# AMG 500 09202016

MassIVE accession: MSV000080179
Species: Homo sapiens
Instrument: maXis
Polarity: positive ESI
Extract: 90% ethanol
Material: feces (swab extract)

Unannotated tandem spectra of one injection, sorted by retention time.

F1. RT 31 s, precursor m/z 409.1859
86.095,"2"; 128.108,"1"; 137.074,"1"; 140.105,"1"; 164.106,"3"; 186.113,"1"; 188.068,"1"; 196.132,"1"; 210.112,"2"; 212.126,"1"; 230.141,"4"; 231.145,"1"; 245.185,"2"; 248.151,"1"; 277.188,"1"; 323.198,"13"; 324.202,"3"; 325.213,"1"; 349.179,"3"; 353.211,"3"; 371.218,"12"; 372.223,"3"; 373.212,"1"; 389.230,"4"; 390.234,"1"; 407.188,"23"; 407.236,"2"; 409.184,"100"

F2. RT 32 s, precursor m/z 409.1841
86.097,"1"; 135.083,"1"; 156.067,"1"; 164.106,"5"; 188.071,"1"; 196.129,"1"; 201.124,"1"; 205.095,"1"; 210.115,"2"; 212.129,"2"; 213.135,"1"; 230.140,"4"; 231.141,"1"; 245.186,"3"; 248.151,"1"; 257.184,"1"; 258.136,"1"; 323.198,"12"; 324.202,"3"; 325.214,"1"; 349.184,"1"; 353.207,"1"; 371.218,"11"; 372.221,"3"; 389.227,"4"; 390.237,"1"; 407.188,"21"; 409.184,"100"

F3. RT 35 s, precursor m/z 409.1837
81.033,"6"; 81.071,"5"; 86.096,"22"; 98.096,"4"; 122.058,"5"; 128.105,"7"; 156.067,"7"; 164.104,"18"; 168.102,"4"; 196.133,"16"; 210.107,"7"; 212.128,"15"; 230.139,"41"; 240.121,"6"; 245.187,"24"; 246.187,"4"; 258.136,"6"; 323.199,"100"; 324.201,"18"; 353.206,"19"; 354.213,"8"; 371.220,"82"; 372.220,"21"; 389.229,"29"; 390.233,"19"; 407.191,"28"; 407.243,"7"; 409.184,"98"

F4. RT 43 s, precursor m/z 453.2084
124.101,"2"; 136.076,"3"; 137.093,"2"; 164.915,"2"; 187.102,"2"; 189.062,"2"; 194.088,"2"; 198.092,"2"; 208.891,"2"; 215.069,"2"; 225.124,"2"; 225.884,"1"; 240.015,"1"; 251.081,"2"; 256.937,"2"; 271.075,"2"; 300.106,"1"; 311.222,"2"; 319.164,"2"; 323.136,"2"; 339.128,"1"; 373.247,"2"; 393.211,"4"; 394.212,"2"; 401.847,"1"; 450.257,"4"; 451.215,"50"; 453.208,"100"

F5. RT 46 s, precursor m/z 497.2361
85.064,"1"; 157.994,"1"; 165.064,"1"; 190.039,"1"; 191.072,"1"; 250.075,"1"; 255.013,"1"; 255.104,"1"; 269.136,"1"; 271.135,"1"; 274.833,"1"; 288.969,"1"; 304.784,"1"; 328.874,"1"; 333.106,"1"; 333.148,"1"; 334.162,"1"; 336.173,"1"; 337.002,"1"; 344.977,"1"; 355.081,"1"; 381.207,"1"; 385.196,"1"; 406.455,"1"; 437.240,"3"; 494.985,"1"; 495.243,"19"; 497.234,"100"

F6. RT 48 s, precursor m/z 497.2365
89.058,"1"; 123.119,"1"; 138.913,"1"; 156.075,"1"; 182.083,"1"; 192.082,"1"; 193.096,"1"; 202.028,"1"; 224.106,"1"; 237.872,"1"; 245.949,"1"; 259.042,"1"; 263.717,"1"; 267.153,"1"; 271.148,"1"; 319.104,"1"; 336.169,"1"; 353.222,"1"; 362.177,"1"; 418.428,"1"; 435.239,"1"; 435.958,"1"; 437.233,"2"; 438.240,"2"; 451.039,"1"; 466.058,"1"; 495.242,"15"; 497.236,"100"

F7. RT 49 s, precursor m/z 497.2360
86.098,"1"; 134.931,"1"; 199.039,"1"; 204.036,"1"; 215.251,"1"; 222.102,"1"; 266.165,"1"; 280.849,"1"; 293.065,"1"; 295.058,"1"; 304.145,"1"; 306.079,"1"; 310.034,"1"; 339.082,"1"; 345.157,"1"; 369.135,"1"; 376.720,"1"; 381.197,"1"; 393.298,"1"; 405.050,"1"; 437.232,"2"; 438.151,"1"; 438.225,"1"; 477.101,"1"; 479.170,"1"; 495.144,"1"; 495.238,"21"; 497.235,"100"

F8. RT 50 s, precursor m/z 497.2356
87.042,"1"; 93.072,"1"; 102.055,"1"; 110.975,"1"; 155.113,"1"; 169.015,"1"; 172.083,"1"; 192.981,"1"; 195.114,"1"; 208.143,"1"; 213.051,"1"; 216.978,"1"; 217.039,"1"; 237.022,"1"; 267.114,"1"; 325.094,"1"; 346.124,"1"; 347.839,"1"; 383.063,"1"; 386.900,"1"; 401.065,"1"; 437.235,"4"; 438.253,"1"; 440.241,"1"; 494.232,"1"; 495.241,"23"; 495.318,"1"; 497.234,"100"

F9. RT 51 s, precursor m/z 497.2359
131.985,"1"; 138.062,"1"; 153.026,"1"; 175.097,"1"; 203.907,"1"; 213.163,"1"; 219.148,"1"; 230.970,"1"; 256.939,"1"; 289.159,"1"; 307.115,"1"; 310.086,"1"; 321.079,"1"; 332.112,"1"; 352.208,"1"; 389.120,"1"; 423.286,"1"; 437.186,"1"; 437.233,"5"; 438.253,"1"; 439.242,"1"; 445.138,"1"; 465.094,"1"; 494.256,"1"; 495.118,"1"; 495.241,"26"; 495.716,"1"; 497.236,"100"

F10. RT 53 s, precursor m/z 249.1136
89.056,"36"; 109.031,"39"; 121.024,"24"; 149.097,"28"; 152.062,"38"; 159.091,"49"; 160.923,"36"; 163.031,"64"; 177.157,"38"; 180.053,"47"; 205.050,"35"; 207.057,"100"; 207.906,"29"; 234.901,"61"; 236.049,"42"; 240.833,"31"

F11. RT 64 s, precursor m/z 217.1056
111.041,"10"; 114.987,"8"; 116.069,"8"; 117.069,"8"; 135.077,"10"; 147.005,"10"; 153.109,"10"; 155.067,"8"; 171.006,"9"; 183.047,"8"; 202.140,"11"; 217.104,"100"

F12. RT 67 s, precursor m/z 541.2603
128.070,"1"; 141.994,"2"; 157.085,"2"; 195.126,"1"; 222.008,"2"; 331.205,"1"; 332.074,"1"; 346.868,"1"; 363.175,"2"; 381.046,"2"; 404.475,"2"; 432.009,"1"; 433.816,"2"; 437.898,"2"; 449.011,"2"; 480.868,"2"; 481.265,"3"; 496.318,"2"; 498.215,"2"; 501.737,"1"; 503.805,"1"; 505.226,"2"; 505.304,"2"; 507.490,"3"; 532.126,"2"; 539.067,"1"; 539.270,"39"; 541.261,"100"

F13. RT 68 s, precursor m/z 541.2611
131.950,"3"; 143.115,"3"; 147.049,"5"; 175.088,"6"; 188.013,"3"; 227.012,"5"; 259.998,"4"; 267.094,"4"; 296.133,"4"; 299.087,"3"; 320.869,"4"; 347.086,"6"; 360.061,"4"; 360.106,"4"; 384.158,"5"; 403.968,"3"; 408.183,"4"; 425.455,"4"; 431.802,"4"; 476.954,"4"; 481.210,"3"; 481.257,"15"; 482.270,"4"; 493.160,"3"; 520.282,"3"; 523.237,"4"; 539.267,"81"; 541.261,"100"

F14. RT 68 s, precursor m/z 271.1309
107.054,"9"; 120.086,"13"; 145.987,"11"; 157.021,"10"; 159.068,"17"; 166.067,"17"; 167.061,"10"; 168.993,"13"; 180.035,"13"; 182.925,"7"; 183.078,"17"; 189.045,"19"; 198.100,"9"; 229.011,"14"; 235.077,"13"; 249.062,"10"; 249.718,"6"; 251.083,"9"; 271.131,"100"

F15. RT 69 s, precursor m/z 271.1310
100.992,"10"; 103.051,"13"; 136.956,"11"; 141.065,"6"; 161.066,"11"; 163.033,"26"; 178.063,"13"; 181.037,"10"; 195.048,"11"; 197.032,"9"; 207.050,"39"; 222.026,"16"; 225.063,"15"; 246.781,"7"; 246.948,"4"; 247.124,"11"; 247.308,"6"; 249.117,"10"; 251.082,"8"; 251.126,"14"; 252.098,"7"; 265.041,"8"; 265.739,"7"; 271.132,"100"

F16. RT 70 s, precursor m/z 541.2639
111.975,"5"; 147.078,"4"; 176.047,"4"; 180.988,"3"; 183.000,"3"; 206.061,"3"; 225.046,"3"; 233.955,"5"; 241.037,"3"; 243.176,"3"; 249.063,"4"; 311.892,"4"; 335.165,"5"; 341.046,"4"; 372.968,"4"; 377.202,"5"; 426.235,"5"; 473.165,"4"; 481.101,"4"; 481.263,"41"; 494.245,"4"; 496.326,"4"; 498.492,"4"; 508.135,"4"; 521.189,"3"; 538.515,"4"; 539.268,"78"; 541.263,"100"

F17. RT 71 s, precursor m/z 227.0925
95.087,"15"; 103.056,"10"; 109.103,"29"; 124.964,"13"; 128.950,"14"; 135.080,"13"; 136.952,"10"; 137.022,"17"; 141.956,"13"; 142.960,"10"; 154.964,"10"; 159.990,"12"; 160.990,"11"; 163.944,"29"; 165.090,"16"; 167.069,"100"; 181.933,"5"; 181.952,"14"; 184.969,"23"; 186.958,"14"; 198.926,"9"; 203.938,"11"; 204.138,"11"; 204.947,"14"; 208.102,"11"; 208.143,"14"; 209.081,"32"

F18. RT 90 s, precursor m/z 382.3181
128.056,"4"; 135.071,"4"; 151.989,"3"; 152.070,"2"; 156.136,"38"; 159.018,"4"; 159.079,"3"; 162.986,"3"; 165.010,"3"; 183.150,"100"; 184.155,"15"; 188.015,"3"; 201.019,"2"; 205.031,"2"; 206.049,"2"; 212.096,"3"; 229.134,"3"; 230.112,"3"; 248.117,"5"; 251.063,"3"; 293.191,"3"; 293.699,"6"; 300.063,"3"; 327.075,"3"; 340.085,"3"; 340.189,"4"; 380.149,"3"; 380.210,"3"

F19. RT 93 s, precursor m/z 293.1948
89.060,"37"; 140.031,"40"; 148.974,"30"; 152.061,"41"; 163.026,"33"; 176.055,"41"; 194.083,"39"; 205.130,"32"; 207.088,"54"; 211.126,"100"; 211.231,"59"; 214.960,"51"; 215.008,"44"; 218.938,"37"; 220.133,"49"; 225.004,"30"; 230.105,"45"; 234.993,"39"; 238.997,"37"; 241.001,"30"; 259.020,"51"; 260.055,"50"; 260.903,"39"; 269.011,"90"; 270.012,"30"; 279.924,"45"; 284.184,"54"; 287.038,"52"

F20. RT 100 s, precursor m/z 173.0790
84.962,"18"; 97.986,"11"; 99.003,"7"; 107.949,"17"; 110.099,"9"; 122.016,"7"; 125.096,"8"; 132.005,"14"; 143.976,"8"; 147.075,"9"; 149.949,"11"; 150.019,"17"; 154.944,"9"; 169.040,"8"; 173.077,"100"

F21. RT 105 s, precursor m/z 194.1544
87.042,"12"; 107.047,"8"; 108.052,"9"; 112.076,"9"; 118.077,"10"; 133.100,"100"; 134.119,"11"; 134.870,"4"; 135.042,"39"; 136.047,"14"; 148.071,"9"; 149.078,"7"; 168.974,"8"; 188.919,"16"; 194.157,"22"

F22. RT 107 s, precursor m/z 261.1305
104.055,"17"; 128.990,"10"; 145.060,"21"; 181.123,"13"; 186.937,"17"; 200.920,"21"; 205.077,"18"; 208.945,"7"; 218.997,"12"; 231.252,"5"; 231.979,"10"; 261.133,"100"

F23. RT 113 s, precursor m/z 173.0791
84.960,"10"; 97.991,"15"; 122.016,"11"; 123.869,"7"; 123.973,"7"; 125.957,"14"; 130.967,"9"; 131.974,"10"; 132.007,"31"; 141.021,"9"; 143.071,"13"; 143.990,"8"; 145.074,"13"; 148.977,"14"; 149.938,"9"; 149.978,"12"; 150.016,"10"; 154.074,"23"; 159.083,"13"; 161.085,"17"; 167.948,"11"; 173.076,"100"

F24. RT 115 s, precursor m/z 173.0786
84.959,"20"; 90.902,"11"; 109.104,"29"; 121.968,"7"; 131.952,"28"; 132.005,"14"; 145.073,"11"; 146.058,"17"; 148.974,"46"; 149.941,"7"; 149.973,"14"; 150.011,"49"; 151.936,"12"; 155.101,"13"; 155.140,"5"; 159.066,"14"; 173.075,"100"

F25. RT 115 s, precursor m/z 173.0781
89.905,"8"; 90.908,"10"; 114.053,"14"; 125.962,"11"; 131.927,"9"; 131.973,"14"; 132.007,"14"; 143.992,"11"; 145.074,"7"; 148.979,"15"; 149.941,"10"; 150.012,"44"; 150.970,"16"; 167.949,"27"; 173.076,"100"

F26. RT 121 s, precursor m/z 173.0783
84.960,"24"; 89.941,"15"; 116.055,"15"; 123.969,"13"; 125.890,"4"; 143.036,"11"; 144.978,"9"; 145.076,"14"; 148.983,"29"; 150.014,"54"; 156.146,"18"; 157.807,"9"; 173.076,"100"

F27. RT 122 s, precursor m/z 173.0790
84.959,"13"; 90.901,"14"; 111.007,"14"; 130.964,"15"; 131.931,"9"; 132.002,"7"; 138.139,"24"; 139.054,"15"; 150.008,"9"; 150.975,"12"; 153.955,"13"; 159.967,"9"; 173.077,"100"

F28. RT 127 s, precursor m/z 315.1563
81.033,"11"; 85.029,"10"; 86.096,"22"; 89.056,"11"; 119.006,"12"; 121.079,"14"; 147.050,"14"; 147.090,"11"; 159.080,"16"; 163.028,"26"; 166.084,"13"; 184.099,"11"; 186.089,"11"; 188.040,"14"; 196.088,"18"; 202.016,"10"; 217.073,"11"; 223.063,"20"; 233.065,"11"; 251.078,"15"; 256.056,"11"; 263.906,"16"; 269.776,"14"; 272.169,"11"; 272.698,"11"; 304.100,"11"; 309.008,"15"; 315.157,"100"

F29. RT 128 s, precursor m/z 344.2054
95.084,"15"; 102.945,"6"; 110.070,"6"; 122.109,"10"; 132.057,"7"; 147.085,"8"; 164.025,"7"; 165.093,"7"; 197.134,"7"; 199.105,"8"; 204.076,"9"; 216.137,"9"; 226.003,"8"; 233.072,"8"; 239.125,"20"; 253.132,"7"; 261.008,"11"; 267.126,"6"; 283.282,"6"; 285.107,"6"; 313.116,"8"; 314.849,"7"; 315.126,"7"; 317.096,"8"; 321.210,"9"; 334.141,"10"; 341.229,"8"; 344.208,"100"

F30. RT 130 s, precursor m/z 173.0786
84.959,"12"; 97.994,"9"; 101.984,"9"; 114.941,"4"; 119.051,"10"; 131.926,"11"; 139.088,"13"; 140.947,"13"; 145.072,"21"; 148.976,"6"; 149.940,"5"; 150.016,"7"; 151.069,"9"; 152.009,"9"; 155.108,"9"; 158.974,"9"; 167.951,"7"; 173.077,"100"

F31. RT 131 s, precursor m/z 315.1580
86.100,"19"; 105.034,"13"; 112.089,"12"; 123.081,"16"; 132.102,"18"; 144.081,"29"; 151.061,"19"; 163.034,"13"; 165.006,"16"; 166.089,"16"; 192.005,"15"; 203.105,"14"; 205.038,"16"; 209.090,"15"; 224.008,"19"; 226.089,"15"; 227.123,"16"; 233.070,"26"; 243.033,"17"; 243.162,"27"; 245.091,"18"; 268.095,"22"; 281.920,"16"; 297.121,"14"; 298.203,"16"; 301.989,"15"; 303.110,"14"; 315.156,"100"

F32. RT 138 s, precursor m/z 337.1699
85.062,"8"; 89.061,"22"; 111.045,"8"; 112.092,"8"; 119.073,"12"; 124.087,"17"; 133.088,"10"; 136.091,"8"; 144.076,"27"; 147.042,"15"; 149.082,"8"; 158.058,"8"; 161.064,"15"; 163.027,"11"; 188.102,"15"; 196.086,"9"; 207.050,"12"; 225.069,"11"; 233.069,"10"; 251.061,"17"; 252.129,"12"; 259.094,"10"; 287.153,"10"; 290.143,"10"; 317.150,"9"; 321.118,"24"; 335.149,"9"; 337.167,"100"

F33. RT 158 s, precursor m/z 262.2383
83.059,"7"; 88.067,"5"; 105.046,"8"; 106.999,"6"; 140.143,"3"; 157.097,"5"; 177.100,"6"; 179.071,"6"; 200.203,"17"; 214.127,"4"; 217.125,"5"; 220.869,"7"; 244.097,"9"; 257.155,"6"; 260.225,"4"; 262.239,"100"

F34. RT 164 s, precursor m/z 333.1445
81.070,"14"; 91.055,"10"; 93.070,"8"; 96.043,"11"; 119.086,"12"; 120.084,"10"; 136.073,"18"; 138.053,"12"; 146.090,"13"; 148.075,"22"; 149.081,"13"; 151.076,"9"; 161.069,"14"; 163.099,"8"; 168.069,"9"; 173.082,"19"; 180.065,"9"; 188.052,"11"; 190.084,"19"; 199.084,"8"; 200.108,"13"; 201.101,"15"; 257.109,"12"; 269.129,"12"; 287.141,"10"; 291.141,"19"; 315.135,"15"; 333.147,"100"

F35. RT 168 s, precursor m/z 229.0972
77.006,"9"; 111.044,"6"; 120.079,"5"; 121.067,"6"; 125.093,"5"; 144.057,"11"; 149.086,"4"; 156.080,"5"; 159.079,"5"; 160.971,"7"; 166.068,"8"; 171.081,"6"; 172.078,"7"; 181.953,"6"; 183.071,"6"; 184.075,"12"; 186.079,"8"; 186.906,"5"; 198.826,"5"; 200.128,"5"; 211.086,"4"; 211.124,"5"; 213.068,"13"; 229.095,"100"

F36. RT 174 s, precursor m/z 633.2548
89.060,"10"; 133.086,"9"; 136.074,"7"; 155.101,"6"; 160.075,"6"; 187.088,"6"; 196.078,"6"; 211.130,"6"; 213.102,"9"; 221.141,"7"; 225.108,"9"; 226.096,"15"; 237.111,"7"; 240.085,"8"; 241.098,"11"; 243.118,"7"; 269.127,"16"; 270.111,"35"; 271.114,"17"; 285.123,"7"; 285.190,"6"; 287.102,"7"; 299.135,"16"; 300.140,"6"; 345.145,"100"; 346.145,"20"; 597.239,"7"; 633.249,"21"

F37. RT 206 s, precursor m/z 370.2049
81.071,"12"; 105.072,"20"; 116.073,"16"; 119.086,"32"; 121.103,"15"; 122.026,"18"; 123.118,"23"; 132.011,"22"; 133.102,"30"; 143.081,"12"; 147.112,"18"; 161.133,"14"; 165.085,"11"; 179.087,"12"; 187.141,"14"; 189.162,"34"; 213.160,"11"; 221.139,"11"; 225.166,"14"; 233.189,"36"; 259.934,"12"; 310.188,"33"; 323.181,"14"; 324.168,"13"; 324.204,"18"; 353.249,"14"; 368.190,"14"; 370.206,"100"

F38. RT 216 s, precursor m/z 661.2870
170.094,"4"; 183.092,"4"; 190.084,"5"; 196.105,"4"; 210.083,"5"; 211.092,"7"; 211.123,"4"; 225.104,"9"; 226.108,"7"; 227.117,"7"; 229.103,"4"; 238.112,"5"; 239.115,"7"; 240.126,"9"; 253.098,"4"; 255.113,"16"; 256.117,"5"; 271.109,"4"; 271.142,"14"; 284.115,"15"; 286.134,"4"; 299.102,"6"; 299.138,"79"; 300.143,"15"; 327.130,"7"; 455.191,"4"; 457.186,"4"; 661.286,"100"

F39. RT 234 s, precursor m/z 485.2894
81.070,"2"; 95.085,"3"; 98.984,"5"; 155.011,"5"; 162.113,"13"; 239.236,"4"; 247.059,"3"; 313.275,"100"; 314.279,"17"; 449.273,"3"; 483.253,"2"

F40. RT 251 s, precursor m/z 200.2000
87.067,"13"; 99.041,"12"; 105.031,"10"; 114.970,"12"; 129.072,"11"; 131.083,"14"; 156.142,"14"; 177.085,"18"; 181.163,"9"; 200.202,"100"

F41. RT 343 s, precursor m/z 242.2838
85.102,"17"; 99.112,"5"; 220.211,"3"; 242.286,"100"

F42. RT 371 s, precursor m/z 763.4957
89.060,"2"; 117.091,"2"; 131.086,"2"; 135.115,"2"; 147.120,"2"; 157.122,"2"; 163.104,"1"; 184.074,"6"; 189.167,"2"; 215.162,"2"; 274.095,"2"; 311.298,"2"; 312.291,"2"; 344.783,"2"; 415.309,"2"; 451.208,"2"; 467.386,"2"; 477.229,"2"; 495.245,"3"; 496.260,"2"; 583.399,"2"; 643.414,"2"; 703.449,"2"; 703.499,"6"; 704.475,"2"; 760.591,"2"; 761.503,"54"; 763.497,"100"

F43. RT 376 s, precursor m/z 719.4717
79.053,"1"; 95.085,"1"; 119.083,"1"; 131.087,"1"; 145.103,"1"; 159.113,"1"; 172.126,"1"; 173.127,"1"; 175.154,"1"; 275.178,"1"; 289.279,"1"; 303.173,"1"; 307.291,"1"; 311.298,"1"; 335.256,"1"; 392.823,"1"; 447.805,"1"; 541.385,"1"; 552.421,"1"; 552.531,"4"; 577.514,"1"; 578.396,"1"; 641.413,"1"; 659.460,"1"; 716.468,"1"; 717.156,"1"; 717.476,"20"; 719.472,"100"

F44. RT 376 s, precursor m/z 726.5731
89.057,"4"; 95.086,"5"; 123.116,"4"; 133.084,"8"; 135.116,"3"; 161.133,"3"; 177.109,"9"; 221.141,"4"; 283.262,"3"; 308.297,"3"; 311.295,"100"; 312.300,"16"; 313.304,"4"; 326.305,"5"; 369.351,"4"; 429.372,"3"; 443.375,"3"; 489.403,"5"; 534.529,"7"; 549.414,"3"; 552.537,"51"; 553.539,"26"; 554.543,"6"; 570.552,"4"; 681.517,"12"; 682.517,"4"; 723.438,"6"; 726.576,"98"

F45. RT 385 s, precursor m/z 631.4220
89.061,"3"; 100.088,"1"; 138.096,"1"; 146.114,"2"; 168.093,"1"; 175.101,"2"; 178.113,"1"; 183.069,"1"; 200.087,"2"; 218.100,"1"; 281.186,"2"; 299.137,"1"; 309.272,"1"; 328.309,"1"; 344.169,"2"; 345.172,"1"; 351.183,"1"; 363.302,"2"; 414.252,"1"; 483.805,"1"; 504.109,"1"; 518.396,"1"; 568.418,"3"; 601.401,"2"; 613.441,"1"; 628.586,"1"; 629.431,"13"; 631.419,"100"

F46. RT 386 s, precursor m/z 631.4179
81.070,"2"; 93.064,"2"; 102.064,"2"; 127.059,"2"; 127.100,"2"; 139.101,"2"; 149.101,"2"; 171.117,"2"; 182.082,"3"; 225.111,"3"; 226.175,"2"; 228.181,"3"; 243.213,"2"; 244.132,"2"; 260.160,"2"; 284.154,"2"; 285.146,"2"; 286.226,"2"; 293.154,"2"; 351.164,"2"; 411.356,"2"; 438.291,"2"; 456.310,"2"; 463.890,"2"; 568.422,"8"; 569.424,"5"; 629.418,"7"; 631.418,"100"

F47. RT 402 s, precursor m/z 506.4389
83.085,"8"; 85.105,"6"; 91.057,"9"; 109.110,"5"; 121.027,"5"; 121.100,"5"; 131.088,"5"; 135.113,"4"; 137.064,"6"; 147.114,"5"; 162.051,"5"; 168.071,"7"; 207.173,"4"; 223.168,"6"; 253.163,"6"; 264.284,"7"; 283.264,"17"; 285.176,"5"; 287.268,"4"; 298.289,"6"; 311.294,"100"; 312.301,"22"; 328.153,"7"; 343.323,"6"; 355.332,"6"; 461.386,"12"; 482.255,"4"; 504.308,"5"

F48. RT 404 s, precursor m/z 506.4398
83.086,"9"; 118.073,"8"; 135.077,"10"; 145.045,"6"; 160.029,"6"; 165.089,"10"; 171.108,"6"; 243.171,"8"; 248.249,"12"; 263.272,"8"; 286.254,"7"; 296.915,"8"; 308.274,"9"; 311.295,"100"; 312.296,"18"; 312.962,"10"; 313.307,"7"; 327.197,"12"; 339.286,"7"; 363.262,"7"; 369.243,"7"; 390.361,"13"; 391.195,"15"; 444.151,"8"; 446.979,"7"; 465.358,"9"; 503.305,"10"; 506.446,"13"

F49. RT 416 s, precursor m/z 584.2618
180.078,"3"; 182.092,"3"; 194.102,"4"; 197.105,"3"; 209.083,"3"; 210.094,"3"; 211.091,"3"; 211.125,"7"; 212.097,"4"; 212.130,"8"; 213.100,"5"; 224.103,"5"; 225.102,"12"; 226.107,"4"; 227.117,"10"; 239.117,"6"; 240.124,"5"; 257.130,"3"; 271.144,"15"; 272.145,"3"; 283.108,"4"; 284.112,"4"; 286.133,"20"; 297.119,"4"; 299.139,"100"; 300.141,"22"; 301.143,"3"; 584.263,"10"

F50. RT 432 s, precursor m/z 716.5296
95.085,"2"; 282.280,"11"; 306.280,"100"; 307.282,"17"; 308.292,"3"; 313.272,"8"; 601.447,"3"

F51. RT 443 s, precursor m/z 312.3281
113.133,"14"; 145.097,"7"; 157.143,"11"; 200.202,"12"; 256.269,"7"; 257.224,"4"; 266.775,"15"; 312.325,"100"
